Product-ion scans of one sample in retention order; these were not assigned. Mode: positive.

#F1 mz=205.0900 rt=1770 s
146.941,13%
149.042,100%
161.183,12%
163.170,9%
164.043,13%
169.208,4%
177.150,15%
187.203,37%
188.188,4%
203.014,5%

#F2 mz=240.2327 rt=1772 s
100.121,96%
141.115,25%
154.195,18%
164.182,24%
169.198,7%
180.108,53%
181.192,100%
198.234,8%
222.190,18%
223.112,18%

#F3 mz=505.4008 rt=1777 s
420.307,22%
445.191,38%
446.324,30%
447.170,65%
448.150,24%
463.350,23%
487.359,71%
488.422,50%
496.842,100%
497.517,79%

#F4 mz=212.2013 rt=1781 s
72.101,50%
86.070,100%
100.109,64%
123.075,13%
141.125,55%
152.090,36%
153.107,31%
154.202,18%
155.204,7%
195.211,12%

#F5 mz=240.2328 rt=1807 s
86.106,24%
100.084,95%
141.130,26%
154.165,12%
164.146,23%
180.167,50%
181.138,100%
182.129,17%
222.143,11%
223.193,19%

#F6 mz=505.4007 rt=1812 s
387.058,13%
420.008,13%
420.968,19%
445.157,55%
447.150,33%
448.024,13%
469.371,14%
487.250,42%
488.220,33%
497.012,100%

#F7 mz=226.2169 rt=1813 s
141.129,17%
150.159,8%
166.081,46%
167.150,24%
168.178,7%
169.142,3%
184.116,5%
208.185,7%
209.196,6%
226.220,100%

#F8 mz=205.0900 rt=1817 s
121.035,9%
145.120,7%
147.017,14%
149.108,100%
159.190,13%
161.046,19%
163.046,15%
163.956,19%
177.107,13%
187.199,20%

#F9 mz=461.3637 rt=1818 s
99.093,32%
141.125,74%
149.090,7%
155.115,59%
289.074,100%
303.122,81%
307.136,39%
321.180,22%
403.121,14%
443.408,9%

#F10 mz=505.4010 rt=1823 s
355.033,25%
419.846,25%
421.050,16%
424.149,21%
445.153,45%
446.198,18%
447.162,75%
487.320,71%
488.341,49%
497.098,100%

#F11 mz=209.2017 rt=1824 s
124.140,36%
139.168,47%
149.063,58%
153.188,28%
163.210,5%
166.174,14%
167.107,33%
182.203,100%
191.096,93%
192.172,46%

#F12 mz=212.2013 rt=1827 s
58.074,10%
72.092,82%
100.118,100%
123.109,21%
141.128,86%
152.122,66%
154.202,29%
169.155,12%
170.213,15%
195.238,12%

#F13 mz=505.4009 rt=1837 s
417.296,31%
445.303,38%
446.257,24%
447.307,47%
461.271,26%
470.371,23%
487.385,88%
488.377,50%
496.836,100%
497.495,39%

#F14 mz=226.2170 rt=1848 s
100.105,64%
123.137,9%
141.137,31%
165.109,6%
166.119,100%
167.181,56%
168.173,17%
184.148,8%
208.174,13%
209.197,10%

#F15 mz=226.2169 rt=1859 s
86.110,62%
100.134,67%
123.143,12%
127.146,6%
141.115,34%
150.130,15%
166.175,100%
167.216,54%
169.217,6%
208.172,20%

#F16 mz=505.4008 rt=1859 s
405.275,9%
417.322,15%
421.009,25%
445.190,42%
446.266,31%
447.288,37%
464.302,10%
487.485,96%
488.375,34%
497.214,100%

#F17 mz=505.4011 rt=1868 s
329.183,10%
420.259,11%
421.182,10%
423.163,15%
445.132,44%
446.079,20%
447.239,39%
487.333,56%
488.383,27%
497.044,100%

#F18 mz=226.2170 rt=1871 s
86.099,57%
100.101,78%
141.181,38%
150.123,16%
165.158,5%
166.088,100%
167.168,70%
169.147,9%
180.194,3%
208.179,15%

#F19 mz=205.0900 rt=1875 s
104.105,4%
135.181,8%
143.094,3%
145.120,14%
147.083,10%
149.061,100%
161.169,5%
164.072,29%
187.102,31%
188.015,7%

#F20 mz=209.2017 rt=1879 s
100.079,23%
124.075,31%
139.157,68%
149.016,68%
152.160,74%
167.056,43%
182.201,100%
191.146,76%
192.181,55%
206.171,11%

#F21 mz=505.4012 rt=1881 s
420.451,6%
421.230,8%
428.331,6%
445.268,22%
446.215,6%
447.240,17%
487.453,22%
488.378,18%
497.088,46%
505.403,100%

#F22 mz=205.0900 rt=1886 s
56.992,3%
109.126,6%
145.175,8%
146.962,8%
149.036,100%
159.165,10%
161.202,4%
164.083,18%
177.151,13%
187.157,28%

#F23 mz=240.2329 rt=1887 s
100.108,100%
141.105,22%
154.087,10%
155.102,9%
164.163,25%
180.120,61%
181.204,85%
182.184,17%
222.281,17%
223.227,22%

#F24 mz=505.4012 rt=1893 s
356.000,5%
419.881,4%
420.958,9%
445.244,17%
446.328,7%
447.262,14%
487.331,32%
488.415,15%
497.110,36%
505.402,100%

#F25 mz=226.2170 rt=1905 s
86.102,63%
100.125,67%
123.147,11%
141.110,34%
150.115,23%
166.117,100%
167.190,57%
168.146,20%
184.211,10%
208.193,13%

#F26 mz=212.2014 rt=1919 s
72.088,55%
86.117,100%
100.120,53%
123.129,14%
126.152,11%
127.147,11%
141.178,50%
152.128,41%
154.158,17%
194.153,13%

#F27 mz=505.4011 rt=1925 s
420.265,18%
421.069,29%
423.201,19%
437.119,25%
445.156,75%
447.277,53%
461.093,17%
487.413,100%
488.415,49%
496.885,78%

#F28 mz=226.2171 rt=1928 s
86.097,57%
100.107,70%
141.087,37%
166.035,100%
167.156,58%
168.180,20%
169.198,8%
184.116,5%
208.163,16%
209.187,10%

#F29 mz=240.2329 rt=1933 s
86.102,11%
100.103,100%
141.069,28%
154.191,12%
164.134,25%
180.094,64%
181.194,91%
182.196,13%
222.259,13%
223.280,16%

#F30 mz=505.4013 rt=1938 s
347.225,15%
387.223,14%
421.072,23%
445.202,54%
446.137,19%
447.257,52%
460.963,14%
487.476,73%
488.334,50%
497.030,100%

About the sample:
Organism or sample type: Homo sapiens
MS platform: LTQ Velos ETD
Study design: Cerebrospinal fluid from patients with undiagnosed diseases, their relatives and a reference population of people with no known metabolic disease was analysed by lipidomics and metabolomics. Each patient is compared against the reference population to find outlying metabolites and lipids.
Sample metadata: material: cerebrospinal fluid; method: LC-MS/MS lipidomics, positive mode; clinical group: reference population, no known metabolic disease
Project: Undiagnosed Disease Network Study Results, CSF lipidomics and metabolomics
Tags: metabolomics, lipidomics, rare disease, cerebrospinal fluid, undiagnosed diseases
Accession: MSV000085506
